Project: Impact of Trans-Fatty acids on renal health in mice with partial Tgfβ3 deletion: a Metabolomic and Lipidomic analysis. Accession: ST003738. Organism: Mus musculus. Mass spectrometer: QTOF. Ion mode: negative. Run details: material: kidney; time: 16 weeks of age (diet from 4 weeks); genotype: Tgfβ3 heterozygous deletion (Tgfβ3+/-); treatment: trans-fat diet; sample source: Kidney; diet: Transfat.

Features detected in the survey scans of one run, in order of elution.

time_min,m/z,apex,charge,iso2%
32.70,842.948,9.4e2,-,-
32.70,354.979,9.3e2,-,-
32.71,160.978,3.8e3,-,-
32.71,140.900,2.3e3,-,-
32.71,303.912,2.2e3,-,-
32.71,272.959,2.2e3,-,-
32.71,57.962,2.1e3,-,-
32.71,322.888,2.1e3,-,-
32.71,390.005,2.0e3,-,-
32.71,70.999,2.0e3,-,-
32.71,388.874,1.9e3,-,-
32.71,308.906,1.9e3,-,-
32.71,306.915,1.8e3,-,-
32.71,456.862,1.8e3,-,-
32.71,335.862,1.7e3,-,-
32.71,294.886,1.6e3,-,-
32.71,262.938,1.5e3,-,-
32.71,692.958,1.5e3,-,-
32.71,132.978,1.4e3,-,-
32.71,524.849,1.4e3,-,-
32.71,592.836,1.4e3,-,-
32.71,275.901,1.1e3,-,-
32.71,211.076,1.1e3,-,-
32.71,660.823,1.1e3,-,-
32.71,276.897,1.0e3,-,-
32.73,136.984,3.7e3,-,-
32.73,132.868,3.6e3,-,-
32.73,440.888,3.1e3,-,-
32.73,372.900,2.9e3,-,-
32.73,278.914,2.5e3,-,-
32.73,508.874,2.4e3,-,-
32.73,120.939,2.3e3,-,-
32.73,738.950,2.2e3,-,-
32.73,116.986,2.1e3,-,-
32.73,86.977,2.1e3,-,-
32.73,644.850,2.0e3,-,-
32.73,162.983,1.9e3,-,-
32.73,576.864,1.8e3,-,-
32.73,178.952,1.8e3,-,-
32.73,379.978,1.6e3,-,-
32.73,136.863,1.6e3,-,-
32.73,424.912,1.4e3,-,-
32.73,356.923,1.3e3,-,-
32.73,166.924,1.3e3,-,-
32.73,324.883,1.3e3,-,-
32.73,712.836,1.2e3,-,-
32.73,256.894,1.1e3,-,-
32.73,576.973,1.1e3,-,-
32.73,492.899,9.3e2,-,-
32.73,94.920,9.1e2,-,-
32.73,806.980,8.9e2,-,-
32.75,164.928,3.3e3,-,-
32.75,244.985,2.9e3,-,-
32.75,191.947,2.8e3,-,-
32.75,888.937,2.7e3,-,-
32.75,126.881,2.5e3,-,-
32.75,838.941,2.4e3,-,-
32.75,938.934,2.4e3,-,-
32.75,988.931,2.1e3,-,-
32.75,1038.927,2.1e3,-,-
32.75,206.973,2.0e3,-,-
32.75,148.955,2.0e3,-,-
32.75,423.126,1.6e3,-,-
32.75,318.086,1.5e3,-,-
32.75,605.160,1.5e3,-,-
32.75,524.040,1.4e3,-,-
32.75,840.954,1.4e3,-,-
32.75,123.005,1.2e3,-,-
32.75,990.944,1.2e3,-,-
32.75,116.928,1.2e3,-,-
32.75,318.979,1.0e3,-,-
32.75,756.957,8.7e2,-,-
32.76,352.854,2.0e3,-,-
32.76,788.945,2.0e3,-,-
32.76,338.874,1.7e3,-,-
32.76,466.036,1.6e3,-,-
32.76,456.007,1.6e3,-,-
32.76,543.147,1.6e3,-,-
32.76,68.996,1.5e3,-,-
32.76,353.202,1.4e3,-,-
32.76,135.912,1.3e3,-,-
32.76,790.958,1.2e3,-,-
32.76,796.961,1.2e3,-,-
32.76,1088.924,1.1e3,-,-
32.76,1090.937,1.0e3,-,-
32.76,218.868,1.0e3,-,-
32.76,352.919,9.8e2,-,-
32.76,538.964,8.7e2,-,-
32.78,129.976,2.2e3,-,-
32.78,254.986,1.8e3,-,-
32.78,307.856,1.8e3,-,-
32.78,61.989,1.5e3,-,-
32.78,309.964,1.4e3,-,-
32.78,98.939,1.4e3,-,-
32.78,420.842,1.4e3,-,-
32.78,458.003,1.1e3,-,-
32.78,690.963,1.0e3,-,-
32.78,120.991,9.3e2,-,-
32.78,119.946,8.9e2,-,-
32.78,262.860,8.7e2,-,-
32.80,144.992,3.5e3,-,-
32.80,383.983,2.0e3,-,-
32.80,688.952,1.7e3,-,-
32.80,512.971,1.5e3,-,-
32.80,258.981,1.5e3,-,-
32.80,562.967,1.5e3,-,-
32.80,912.938,1.2e3,-,-
32.80,178.955,1.2e3,-,-
32.80,178.993,1.0e3,-,-
32.80,1054.954,9.8e2,-,-
32.80,640.967,9.6e2,-,-
32.80,704.975,9.4e2,-,-
32.80,284.931,9.4e2,-,-
32.80,373.954,9.0e2,-,-
32.80,372.974,8.7e2,-,-
32.81,127.870,3.1e3,-,-
32.81,154.992,1.9e3,-,-
32.81,940.947,1.3e3,-,-
32.81,294.984,1.2e3,-,-
32.81,1065.992,1.1e3,-,-
32.81,628.965,1.0e3,-,-
32.81,296.989,9.8e2,-,-
32.81,1051.943,9.0e2,-,-
32.81,225.897,8.6e2,-,-
32.83,135.903,2.0e3,-,-
32.83,1040.940,1.2e3,-,-
32.83,297.152,1.2e3,-,-
32.83,393.172,1.1e3,-,-
32.83,696.967,1.1e3,-,-
32.83,786.840,1.0e3,-,-
32.83,238.933,9.7e2,-,-
32.83,236.928,9.7e2,-,-
32.83,337.205,8.9e2,-,-
32.83,137.900,8.8e2,-,-
32.85,239.066,2.4e3,-,-
32.85,306.916,1.4e3,-,-
32.85,186.980,1.1e3,-,-
32.85,996.947,1.1e3,-,-
32.85,678.962,1.1e3,-,-
32.85,746.964,1.0e3,-,-
32.85,1046.943,9.1e2,-,-
32.86,592.964,2.1e3,-,-
32.86,250.145,1.1e3,-,-
32.86,602.849,1.0e3,-,-
32.86,646.972,9.1e2,-,-
32.86,778.955,9.0e2,-,-
32.88,254.925,1.2e3,-,-
32.88,224.029,9.4e2,-,-
32.88,354.980,9.1e2,-,-
32.88,1012.930,8.9e2,-,-
32.88,946.949,8.9e2,-,-
32.90,624.965,1.2e3,-,-
32.90,188.947,1.2e3,-,-
32.90,660.972,1.2e3,-,-
32.90,710.969,1.1e3,-,-
32.90,760.966,9.5e2,-,-
32.90,952.946,8.9e2,-,-
32.91,860.844,1.4e3,-,-
32.91,906.949,9.8e2,-,-
32.93,492.970,3.8e3,-,-
32.93,792.858,1.9e3,-,-
32.93,776.959,1.3e3,-,-
32.93,113.989,1.1e3,-,-
32.93,89.025,9.5e2,-,-
32.95,656.883,3.7e3,-,-
32.95,792.952,1.2e3,-,-
32.95,876.953,1.1e3,-,-
32.95,806.976,1.1e3,-,-
32.95,412.976,9.5e2,-,-
32.95,332.895,9.1e2,-,-
32.95,810.964,9.0e2,-,-
32.96,724.871,2.5e3,-,-
32.96,802.813,1.3e3,-,-
32.96,856.951,9.5e2,-,-
32.96,119.932,8.7e2,-,-
32.98,196.920,1.9e3,-,-
32.98,734.827,1.7e3,-,-
32.98,742.955,1.3e3,-,-
32.98,462.972,1.2e3,-,-
32.98,670.837,1.0e3,-,-
32.98,143.937,1.0e3,-,-
32.98,870.801,1.0e3,-,-
33.00,542.966,2.5e3,-,-
33.00,711.837,9.6e2,-,-
33.01,626.970,1.2e3,-,-
33.01,534.863,1.0e3,-,-
33.03,726.964,1.3e3,-,-
33.03,826.956,1.1e3,-,-
33.05,926.950,9.1e2,-,-
33.06,160.985,2.3e3,-,-
33.06,330.898,1.5e3,-,-
33.06,395.896,9.9e2,-,-
33.08,326.903,3.7e3,-,-
33.08,600.853,1.3e3,-,-
33.08,736.828,1.1e3,-,-
33.08,188.934,1.0e3,-,-
33.08,132.978,9.3e2,-,-
33.10,466.874,9.6e2,-,-
33.11,328.903,2.3e3,-,-
33.13,192.929,2.6e3,-,-
33.13,642.960,1.9e3,-,-
33.13,532.866,1.1e3,-,-
33.13,203.973,1.0e3,-,-
33.15,530.867,1.6e3,-,-
33.15,191.932,1.1e3,-,-
33.16,398.886,1.8e3,-,-
33.16,668.839,1.1e3,-,-
33.18,260.916,1.3e3,-,-
33.18,676.966,1.3e3,-,-
33.18,188.942,1.3e3,-,-
33.18,464.879,1.2e3,-,-
33.20,104.929,3.4e3,-,-
33.20,262.912,1.3e3,-,-
33.20,476.832,9.2e2,-,-
33.21,396.892,3.0e3,-,-
33.21,176.909,1.6e3,-,-
33.21,116.986,1.1e3,-,-
33.23,371.900,1.0e3,-,-
33.25,148.918,1.4e3,-,-
33.25,1163.712,9.0e2,-,-
33.26,228.964,8.9e2,-,-
33.30,1023.976,2.7e3,-,-
33.30,976.945,1.0e3,-,-
33.31,188.945,1.3e3,-,-
33.31,1164.714,9.0e2,-,-
33.31,1026.943,8.8e2,-,-
33.33,892.945,8.9e2,-,-
33.36,656.962,9.3e2,-,-
33.38,188.939,1.4e3,-,-
33.38,676.796,9.2e2,-,-
33.40,458.863,9.6e2,-,-
33.41,258.916,3.4e3,-,-
33.41,187.941,1.5e3,-,-
33.41,349.904,1.1e3,-,-
33.41,660.822,1.1e3,-,-
33.41,728.810,1.1e3,-,-
33.43,336.861,2.5e3,-,-
33.43,524.849,1.6e3,-,-
33.43,592.836,1.2e3,-,-
33.43,340.856,1.1e3,-,-
33.43,474.837,1.1e3,-,-
33.43,540.820,1.1e3,-,-
33.43,170.911,1.1e3,-,-
33.43,670.781,1.0e3,-,-
33.45,146.898,3.3e3,-,-
33.45,456.861,2.4e3,-,-
33.45,303.913,2.1e3,-,-
33.45,654.806,1.7e3,-,-
33.45,472.834,1.7e3,-,-
33.45,148.900,1.7e3,-,-
33.45,144.943,1.7e3,-,-
33.45,576.861,1.2e3,-,-
33.45,272.865,1.0e3,-,-
33.45,722.788,9.6e2,-,-
33.45,273.960,9.5e2,-,-
33.45,376.926,9.4e2,-,-
33.45,471.837,8.8e2,-,-
33.46,440.887,2.7e3,-,-
33.46,70.999,2.7e3,-,-
33.46,306.913,2.5e3,-,-
33.46,388.874,2.5e3,-,-
33.46,272.959,2.2e3,-,-
33.46,335.862,1.9e3,-,-
33.46,508.875,1.7e3,-,-
33.46,356.924,1.5e3,-,-
33.46,274.959,1.1e3,-,-
33.46,602.794,1.1e3,-,-
33.46,706.816,1.0e3,-,-
33.46,1122.925,1.0e3,-,-
33.48,418.895,3.4e3,1,28
33.48,322.886,3.4e3,-,-
33.48,372.901,3.4e3,-,-
33.48,175.963,3.3e3,-,-
33.48,160.989,3.2e3,-,-
33.48,450.845,3.2e3,-,-
33.48,136.863,3.1e3,-,-
33.48,90.905,3.0e3,-,-
33.48,178.951,2.4e3,-,-
33.48,276.897,2.3e3,-,-
33.48,262.936,2.3e3,-,-
33.48,502.858,2.2e3,-,-
33.48,324.883,2.2e3,-,-
33.48,207.968,1.9e3,-,-
33.48,570.845,1.9e3,-,-
33.48,638.830,1.5e3,-,-
33.48,554.868,1.4e3,-,-
33.48,486.881,1.3e3,-,-
33.48,318.892,1.2e3,-,-
33.48,700.799,1.2e3,-,-
33.48,1165.985,1.1e3,-,-
33.48,392.890,9.4e2,-,-
33.50,180.900,3.6e3,-,-
33.50,176.952,3.0e3,-,-
33.50,86.977,2.8e3,-,-
33.50,117.000,2.8e3,-,-
33.50,148.956,2.6e3,-,-
33.50,308.907,1.9e3,-,-
33.50,586.819,1.7e3,-,-
33.50,137.900,1.7e3,-,-
33.50,518.832,1.6e3,-,-
33.50,140.995,1.5e3,-,-
33.50,207.919,1.4e3,-,-
33.50,1072.927,1.2e3,-,-
33.50,424.844,1.2e3,-,-
33.50,564.830,1.2e3,-,-
33.50,452.847,1.1e3,-,-
33.50,588.817,9.2e2,-,-
33.51,170.871,3.5e3,-,-
33.51,750.959,3.0e3,-,-
33.51,310.861,3.0e3,-,-
33.51,437.815,2.9e3,-,-
33.51,199.900,2.4e3,-,-
33.51,122.932,2.2e3,-,-
33.51,138.906,2.2e3,-,-
33.51,186.934,2.1e3,-,-
33.51,182.897,2.0e3,-,-
33.51,134.960,1.5e3,-,-
33.51,309.861,1.5e3,-,-
33.51,824.947,1.5e3,-,-
33.51,337.875,1.5e3,-,-
33.51,312.858,1.4e3,-,-
33.51,674.955,1.4e3,-,-
33.51,92.902,1.4e3,-,-
33.51,724.953,1.4e3,-,-
33.51,163.928,1.3e3,-,-
33.51,505.803,1.3e3,-,-
33.51,150.962,1.2e3,-,-
33.51,154.900,1.1e3,-,-
33.51,489.829,1.1e3,-,-
33.51,1019.956,1.1e3,-,-
33.51,158.939,1.1e3,-,-
33.51,129.936,1.1e3,-,-
33.51,706.961,9.2e2,-,-
33.51,96.939,9.1e2,-,-
33.53,217.862,3.8e3,-,-
33.53,294.886,3.4e3,-,-
33.53,173.871,3.1e3,-,-
33.53,800.956,2.9e3,-,-
33.53,94.917,2.7e3,-,-
33.53,850.952,2.7e3,-,-
33.53,172.868,2.5e3,-,-
33.53,142.944,2.5e3,-,-
33.53,166.924,2.5e3,-,-
33.53,1038.926,2.4e3,-,-
33.53,211.918,2.0e3,-,-
33.53,275.903,1.9e3,-,-
33.53,957.968,1.9e3,-,-
33.53,130.876,1.7e3,-,-
33.53,215.868,1.7e3,-,-
33.53,420.845,1.6e3,-,-
33.53,152.901,1.5e3,-,-
33.53,421.841,1.5e3,-,-
33.53,104.965,1.5e3,-,-
33.53,482.812,1.4e3,-,-
33.53,234.868,1.4e3,-,-
33.53,197.891,1.3e3,-,-
33.53,167.874,1.2e3,-,-
33.53,169.823,1.1e3,-,-
33.53,179.903,1.1e3,-,-
33.53,178.992,1.1e3,-,-
33.53,1004.957,1.0e3,-,-
33.55,938.933,3.5e3,-,-
33.55,988.929,3.2e3,-,-
33.55,900.950,2.5e3,-,-
33.55,201.892,1.8e3,-,-
33.55,1088.923,1.6e3,-,-
33.55,774.950,1.5e3,-,-
33.55,198.893,1.3e3,-,-
33.55,297.828,1.3e3,-,-
33.55,954.961,1.3e3,-,-
33.55,236.863,1.3e3,-,-
33.55,874.943,1.2e3,-,-
33.55,171.820,1.1e3,-,-
33.55,328.844,9.4e2,-,-
33.56,722.952,3.7e3,-,-
33.56,428.977,3.6e3,-,-
33.56,235.858,3.5e3,-,-
33.56,740.961,3.3e3,-,-
33.56,822.945,3.3e3,-,-
33.56,772.948,3.0e3,-,-
33.56,522.966,2.9e3,-,-
33.56,622.958,2.9e3,-,-
33.56,572.961,2.9e3,-,-
33.56,422.971,2.9e3,-,-
33.56,872.942,2.8e3,-,-
33.56,258.982,2.7e3,-,-
33.56,922.939,2.7e3,-,-
33.56,472.968,2.6e3,-,-
33.56,1040.941,2.5e3,-,-
33.56,478.975,2.4e3,-,-
33.56,640.968,2.4e3,-,-
33.56,578.968,2.3e3,-,-
33.56,678.962,2.1e3,-,-
33.56,528.972,2.1e3,-,-
33.56,590.972,1.9e3,-,-
33.56,854.969,1.9e3,-,-
33.56,728.958,1.9e3,-,-
33.56,322.978,1.8e3,-,-
33.56,451.870,1.8e3,-,-
33.56,1115.989,1.6e3,-,-
